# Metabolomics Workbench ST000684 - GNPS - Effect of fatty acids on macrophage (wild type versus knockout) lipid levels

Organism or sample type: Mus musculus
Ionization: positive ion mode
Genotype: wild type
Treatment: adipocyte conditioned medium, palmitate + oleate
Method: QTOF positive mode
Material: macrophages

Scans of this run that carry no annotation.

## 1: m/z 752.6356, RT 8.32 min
88.1121, 257
281.2722, 176
294.3225, 323
361.2734, 2249
364.2662, 639
389.3008, 490
392.2987, 2041
437.3578, 175
451.3435, 267
453.3622, 3011
465.3653, 226
479.3763, 2858
484.2704, 184
577.5139, 2146
611.5411, 1509
611.5746, 252
637.5103, 317
681.6456, 219
717.6208, 224
735.7014, 539
750.2449, 229
752.6352, 10000

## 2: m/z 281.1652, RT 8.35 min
121.0268, 383
122.0327, 406
149.0231, 5591
150.0264, 8496
151.0286, 10000
205.0847, 312
206.0912, 911
207.0920, 1764
281.1653, 2024

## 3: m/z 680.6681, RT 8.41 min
59.0630, 1810
264.2681, 185
322.2170, 92
439.2019, 122
495.2684, 499
551.3277, 575
604.6024, 596
607.3889, 850
620.4950, 205
622.6155, 175
663.4553, 2939
670.6129, 91
680.6664, 10000

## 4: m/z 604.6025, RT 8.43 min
252.2684, 787
264.2682, 4722
282.2791, 1183
340.3565, 288
574.5911, 388
586.5940, 1248
604.5962, 10000

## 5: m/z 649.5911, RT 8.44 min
252.2691, 692
253.2723, 457
264.2684, 3928
265.2721, 3467
282.2800, 1063
283.2829, 845
601.6130, 821
613.6122, 3142
631.6218, 10000

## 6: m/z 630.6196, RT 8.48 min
252.2679, 423
264.2685, 3733
282.2794, 707
600.6078, 298
612.6078, 1248
630.6125, 10000

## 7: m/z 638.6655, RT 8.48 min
268.3252, 304
280.3224, 3259
298.3350, 479
339.2898, 4248
523.4705, 4006
602.6470, 920
603.5374, 3369
620.6541, 10000
621.5428, 407
638.6627, 2876

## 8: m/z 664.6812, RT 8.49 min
268.3237, 307
280.3233, 3145
298.3342, 453
495.2648, 301
496.2647, 456
549.4855, 1726
552.3322, 764
608.3911, 944
628.6580, 926
629.5364, 1251
646.6707, 10000
647.6685, 1531
664.6725, 4631

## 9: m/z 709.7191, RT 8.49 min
59.0617, 150
88.1126, 1555
264.2663, 159
393.2349, 61
551.5061, 591
586.5909, 100
589.5198, 75
590.5453, 69
590.5696, 56
594.5270, 132
604.6071, 967
622.6266, 596
632.6309, 185
649.5621, 118
650.5121, 79
650.6724, 79
674.5430, 53
674.6610, 207
692.5021, 93
707.4273, 55
707.4799, 55
709.7093, 10000

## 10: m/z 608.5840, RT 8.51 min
267.2915, 358
339.2899, 2986
340.2929, 3572
590.5583, 10000
591.6023, 419

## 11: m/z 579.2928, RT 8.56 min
301.1410, 10000
579.2916, 1818

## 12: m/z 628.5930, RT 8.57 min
313.2728, 890
327.2919, 709
341.3067, 696
355.3200, 889
411.3474, 147
593.5500, 4297
611.5609, 150
628.5944, 10000

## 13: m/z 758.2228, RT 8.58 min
147.0651, 176
184.0745, 86
207.0324, 170
221.0846, 354
267.0013, 82
281.0522, 1704
295.1025, 100
326.9666, 142
341.0198, 824
355.0698, 663
415.0374, 575
429.0912, 904
475.0058, 61
503.1081, 1338
741.1899, 89
755.7936, 54
758.2240, 10000

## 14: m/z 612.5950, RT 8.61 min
313.2739, 2727
339.2902, 3074
353.3035, 872
577.5482, 10000
595.5637, 4089

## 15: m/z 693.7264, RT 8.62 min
301.1421, 509
302.1419, 396
303.1464, 339
313.2726, 546
314.2713, 360
340.2863, 306
413.2680, 972
414.2694, 1565
415.2722, 1587
420.3574, 318
578.5208, 10000
579.5338, 3184
648.6139, 313
658.5839, 2668
676.6030, 1006
676.6787, 320
677.5064, 320
693.7179, 992

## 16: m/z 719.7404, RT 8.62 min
88.1120, 2725
184.0766, 170
329.1580, 219
339.2890, 240
419.3515, 248
441.2844, 292
578.5175, 2644
579.5276, 233
604.5411, 4341
605.5676, 223
614.6321, 240
618.6157, 1250
618.6635, 271
632.6293, 1171
651.6542, 216
659.6108, 248
684.5836, 316
684.6293, 253
702.5369, 289
702.5974, 192
702.6678, 224
719.7395, 10000

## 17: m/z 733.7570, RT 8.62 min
59.0631, 892
88.1129, 466
102.1272, 3956
184.0735, 10000
185.0749, 1433
413.2616, 577
418.3335, 2030
548.3320, 997
549.4902, 2125
549.5043, 832
592.5501, 1812
592.5833, 518
616.1552, 1057
632.6371, 2586
632.6679, 714
669.3460, 1101
697.7230, 750
715.6537, 379
715.6783, 569
733.7505, 8399

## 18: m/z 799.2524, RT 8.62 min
59.0630, 765
149.0235, 952
167.0354, 619
184.0726, 490
261.1508, 199
262.1548, 206
279.1526, 255
391.2880, 3564
392.2920, 3881
409.3301, 154
526.4535, 699
552.4984, 239
614.5035, 189
614.5159, 346
619.6293, 253
658.5828, 261
659.6318, 196
737.4506, 207
766.5377, 281
781.6641, 284
781.6996, 142
799.2508, 10000

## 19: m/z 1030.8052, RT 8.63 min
339.2898, 1221
577.5201, 10000
603.5374, 507
605.5402, 337
651.5455, 626
995.7707, 729
1013.7886, 903
1030.7941, 8975

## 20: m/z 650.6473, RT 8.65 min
59.0621, 168
266.2807, 275
284.2939, 486
302.3031, 191
391.3205, 490
393.3327, 270
552.5076, 376
614.6228, 393
615.5724, 1095
632.6284, 5522
633.5794, 1055
633.6611, 211
650.6440, 10000

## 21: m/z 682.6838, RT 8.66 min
88.1142, 648
265.2710, 490
341.2959, 523
381.3443, 415
383.3385, 832
496.2879, 907
497.2723, 750
553.3481, 916
567.5399, 2180
578.5267, 767
579.5490, 426
609.3940, 1592
619.6253, 3135
620.6110, 705
637.6404, 1367
647.5970, 2053
664.4984, 547
665.4609, 10000
665.5242, 411
665.6036, 548
665.6404, 1142
682.6795, 9529

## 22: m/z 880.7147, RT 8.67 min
184.0707, 1116
277.2167, 882
551.5048, 5155
561.4917, 395
571.4682, 868
577.5192, 707
589.4807, 10000
603.5215, 530
607.4924, 1040
623.5610, 441
681.5897, 564
721.6049, 2794
739.6593, 6717
760.5007, 379
820.4464, 422
820.5233, 876
827.7054, 875
827.7373, 593
845.7246, 5969
862.7559, 490
863.6282, 606
863.6523, 490

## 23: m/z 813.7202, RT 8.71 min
184.0730, 2806
207.9956, 540
512.4252, 1118
530.4313, 3813
540.4506, 1089
558.4623, 4554
606.5536, 392
627.5396, 542
628.5413, 5077
629.5526, 944
633.6409, 913
795.6907, 2632
796.6897, 10000

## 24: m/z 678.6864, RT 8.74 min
59.0622, 736
292.2982, 523
343.2985, 393
344.3027, 603
345.3055, 510
417.3374, 625
418.3398, 1961
419.3419, 1961
420.3507, 331
421.3590, 334
563.5215, 2585
580.5399, 1628
643.5932, 4121
660.6700, 2980
661.4495, 681
661.5115, 496
661.6050, 10000

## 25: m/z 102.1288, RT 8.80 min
58.0671, 755
60.0473, 7300
60.0834, 3210
74.0982, 444
102.1275, 10000

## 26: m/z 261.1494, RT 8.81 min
98.9770, 10000
99.9795, 3017
119.0245, 564
140.0002, 1836
140.9787, 409
141.0064, 1434
142.0163, 822
158.9968, 3014
159.0342, 1849
159.9988, 3335
160.0325, 1091
160.0432, 654
201.0532, 1712
202.1000, 1716
220.0507, 511

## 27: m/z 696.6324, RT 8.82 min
88.1131, 545
217.1953, 505
252.2663, 408
339.2915, 526
407.3678, 1599
425.3773, 844
567.2910, 499
579.5412, 1277
580.5450, 367
581.5401, 7568
595.6163, 372
615.6071, 378
633.6436, 2152
636.5054, 576
651.6505, 406
661.6068, 1154
661.6364, 769
679.4446, 1099
679.5242, 422
679.6337, 595
679.6904, 471
696.6326, 10000

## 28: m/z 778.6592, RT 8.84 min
129.1006, 504
221.0457, 1616
387.2950, 624
392.2912, 359
461.2960, 804
473.3289, 2883
489.3332, 269
491.3353, 313
579.5273, 314
593.5637, 942
637.5530, 321
713.5607, 266
713.5955, 301
715.4163, 287
725.6150, 1041
743.6255, 8789
761.6324, 1140
778.6547, 10000

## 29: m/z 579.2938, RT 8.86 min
301.1416, 10000
579.2932, 1802

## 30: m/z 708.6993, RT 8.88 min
59.0633, 2610
264.2694, 237
409.3350, 92
632.6338, 1054
650.6423, 225
706.4197, 87
706.4445, 79
708.6967, 10000

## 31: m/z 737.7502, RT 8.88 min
88.1132, 3818
264.2668, 570
614.6271, 304
632.6346, 2937
650.6462, 1191
702.5787, 154
720.5250, 232
737.7518, 10000

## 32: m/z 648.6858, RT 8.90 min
262.2527, 90
263.2372, 141
264.2692, 771
268.3235, 309
279.3185, 190
280.2639, 640
280.3221, 2915
282.2807, 130
298.2690, 131
298.3329, 372
368.3898, 252
551.4957, 91
612.6173, 284
613.5731, 444
630.6165, 1981
630.6766, 441
646.6164, 158
648.6845, 10000

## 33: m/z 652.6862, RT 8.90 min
264.2686, 1810
265.2719, 2256
266.2753, 978
283.2828, 352
616.6310, 1313
617.5850, 684
634.6414, 10000
635.6004, 467

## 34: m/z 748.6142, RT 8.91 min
184.0717, 86
341.1053, 69
364.2668, 62
385.2711, 188
432.3489, 1676
492.3805, 124
563.5274, 78
605.5485, 69
607.5068, 92
633.5939, 206
640.5598, 128
650.5216, 95
670.5838, 60
688.4149, 108
688.4370, 116
688.5456, 147
688.6738, 110
730.6205, 101
730.7178, 63
731.6949, 88
731.7310, 101
748.6109, 10000

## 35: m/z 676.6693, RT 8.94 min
203.1794, 492
264.2649, 1214
269.2290, 867
287.2346, 1210
290.2826, 1659
292.3013, 342
310.3003, 320
328.3197, 874
361.2755, 1186
367.3359, 366
578.5326, 303
608.6265, 812
617.1644, 306
640.6396, 432
640.6617, 662
641.5818, 1866
658.6447, 10000
659.5938, 6203

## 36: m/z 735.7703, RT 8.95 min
88.1124, 1253
102.1257, 10000
184.0744, 6981
185.0708, 1299
311.2398, 612
339.2774, 639
351.2323, 1753
369.3557, 518
550.4919, 2711
551.5004, 1383
577.4909, 741
593.3842, 563
594.5540, 564
616.6255, 833
616.6478, 813
634.6457, 7353
648.6541, 1324
701.5978, 612
717.6178, 516
718.7015, 516
719.5027, 2318
719.5438, 2236

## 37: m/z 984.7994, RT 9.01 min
184.0712, 65
282.2803, 54
380.2613, 51
577.5189, 1425
605.5488, 1436
967.7548, 52
967.8140, 52
984.7969, 10000

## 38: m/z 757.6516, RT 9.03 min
59.0634, 246
184.0723, 67
281.0513, 95
367.2448, 107
552.5181, 83
574.4923, 105
613.8955, 341
675.6450, 193
697.4532, 75
698.4708, 139
698.5105, 150
699.5881, 72
699.6443, 61
739.6829, 56
739.7252, 56
740.5776, 70
757.6465, 10000

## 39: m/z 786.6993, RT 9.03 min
88.1121, 784
184.0723, 3436
207.9961, 283
601.5043, 376
601.5267, 286
699.4922, 213
699.5983, 327
769.6766, 166
786.7001, 10000

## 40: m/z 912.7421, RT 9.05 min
88.1136, 210
540.4453, 145
541.4655, 134
549.4904, 493
551.5042, 127
558.4598, 142
577.5170, 116
621.4694, 233
623.4947, 260
634.6377, 138
639.5334, 125
793.6158, 302
796.6147, 167
811.4027, 364
819.5070, 223
852.5522, 153
877.7305, 1571
894.7097, 148
894.8000, 221
895.6625, 138
895.7352, 334
912.7293, 10000

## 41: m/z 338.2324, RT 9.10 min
59.0629, 10000
60.0645, 1725
60.0841, 2333
67.0536, 647
69.0719, 385
83.0876, 551
88.1152, 570
97.0642, 337
97.1012, 328
111.0816, 315
149.0202, 659
171.1292, 419
278.1957, 356
279.1553, 749
303.3064, 1588
321.3259, 1071

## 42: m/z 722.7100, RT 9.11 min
59.0633, 670
423.3392, 153
423.3543, 215
449.3549, 126
465.2458, 115
551.3226, 125
577.5286, 136
581.5330, 172
607.5377, 149
607.5736, 376
646.6434, 196
646.6664, 121
663.4758, 191
664.6870, 107
673.6572, 108
687.7101, 109
705.4792, 148
705.5014, 309
705.5342, 131
705.6694, 173
705.6987, 247
722.7114, 10000

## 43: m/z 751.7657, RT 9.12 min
59.0649, 271
88.1125, 3733
89.1175, 384
341.3029, 265
360.2775, 233
361.2737, 1277
387.2890, 564
388.3029, 363
390.2838, 283
392.2904, 426
610.5345, 481
611.5296, 329
646.6344, 1165
664.6587, 581
698.7048, 271
710.4135, 519
711.3807, 437
715.4182, 1234
716.7123, 384
734.5731, 389
734.6849, 667
751.7580, 10000

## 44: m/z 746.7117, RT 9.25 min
88.1127, 4088
89.0720, 1515
89.1153, 460
184.0721, 3226
255.2094, 327
327.2843, 405
360.3480, 402
520.5164, 330
605.5479, 10000
631.5609, 528
631.5847, 337
640.6263, 2653
664.6569, 628
680.6174, 5390
681.6327, 304
686.6298, 4752
702.5873, 421
711.6125, 367
729.5788, 2892
729.6273, 381
729.6626, 458

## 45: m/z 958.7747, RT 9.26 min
301.1406, 2563
680.6208, 10000
958.7834, 5312

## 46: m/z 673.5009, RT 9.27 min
282.2765, 348
358.3387, 1279
575.4970, 1667
638.6175, 10000
640.6354, 599
655.6653, 341
656.6185, 682
673.4967, 1694

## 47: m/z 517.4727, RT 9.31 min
123.1178, 505
444.3756, 60
480.9289, 432
481.4221, 106
481.4416, 66
515.8179, 81
517.4726, 10000

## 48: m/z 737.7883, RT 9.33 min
59.0632, 495
102.1290, 3706
179.0002, 1624
180.0039, 878
184.0737, 451
431.2775, 1528
432.2854, 2502
450.2885, 392
551.5152, 384
552.5089, 1408
579.5314, 1372
579.5557, 679
623.5179, 369
636.6661, 3749
684.5710, 1719
688.6620, 713
702.5799, 8482
702.6873, 406
720.5363, 510
720.5880, 1077
720.7145, 609
737.7858, 10000

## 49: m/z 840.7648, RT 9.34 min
523.4731, 397
549.4888, 9570
551.5054, 10000
567.4969, 615
655.5620, 2891
805.7330, 1545
823.7399, 2090
840.7694, 8110

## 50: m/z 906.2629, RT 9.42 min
147.0658, 66
207.0303, 84
221.0826, 338
266.9991, 85
281.0517, 392
295.0993, 135
341.0176, 406
355.0703, 1064
369.1253, 71
415.0341, 93
429.0892, 1674
489.0488, 57
503.1044, 128
577.5158, 92
589.5208, 137
603.5311, 52
871.7181, 61
871.7837, 85
889.2177, 64
889.2480, 81
889.7780, 115
906.2599, 10000

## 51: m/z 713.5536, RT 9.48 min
197.0808, 1671
237.1122, 135
271.2407, 111
313.2883, 95
411.3497, 175
412.3428, 189
439.3856, 228
440.3849, 621
467.4090, 186
468.4131, 333
495.4434, 307
496.4448, 305
496.4698, 131
503.4694, 115
509.3564, 109
517.4750, 178
552.4948, 166
552.5190, 143
640.5927, 106
681.5369, 176
695.5366, 229
713.5515, 10000

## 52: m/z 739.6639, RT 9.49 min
197.0810, 272
439.3758, 490
440.3869, 628
465.4009, 438
466.3997, 892
467.4115, 581
468.4175, 1023
493.4281, 569
494.4313, 1101
495.4390, 194
496.4436, 461
496.4645, 160
521.4548, 496
522.4628, 1177
524.4850, 139
550.5005, 561
578.5239, 315
690.6647, 131
704.6005, 206
722.5296, 171
722.6221, 141
739.6675, 10000

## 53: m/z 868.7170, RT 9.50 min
551.5046, 8682
577.5209, 10000
579.5285, 393
595.5253, 501
683.6007, 661
833.7557, 1746
851.7742, 2080

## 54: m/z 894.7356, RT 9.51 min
577.5181, 10000
578.5195, 312
579.5271, 338
595.5203, 369
603.5303, 4026
621.5436, 404
859.7674, 3333
877.7818, 1698
894.7278, 1353

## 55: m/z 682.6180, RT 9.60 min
157.1004, 152
247.2427, 192
257.1923, 152
313.2755, 745
325.2913, 421
339.2879, 575
365.3200, 2488
369.3518, 363
383.3312, 4668
423.3787, 267
496.2639, 151
553.3323, 255
567.5491, 468
609.4012, 184
647.6331, 3162
664.5981, 148
665.4564, 1189
665.5878, 1974
665.6333, 2236
682.6140, 10000

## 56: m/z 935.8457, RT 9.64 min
59.0630, 193
828.6538, 79
900.7705, 80
900.8033, 70
935.8320, 10000

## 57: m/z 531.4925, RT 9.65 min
123.1165, 436
494.9440, 399
495.4439, 181
529.7879, 52
531.4888, 10000

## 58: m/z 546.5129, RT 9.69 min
81.0689, 104
123.1175, 474
124.1185, 75
165.0869, 55
247.2003, 60
291.2321, 59
403.2318, 69
509.9520, 59
509.9732, 149
510.4778, 114
529.3716, 457
544.7766, 71
546.5092, 10000

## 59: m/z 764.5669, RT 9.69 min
102.1268, 554
385.2732, 299
493.4181, 222
508.5140, 656
519.4341, 258
523.4729, 266
551.5038, 323
577.5155, 207
579.5322, 6841
623.5001, 706
746.7479, 236
747.7545, 357
764.5582, 10000

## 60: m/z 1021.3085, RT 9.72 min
59.0629, 243
961.6556, 62
1021.3068, 10000
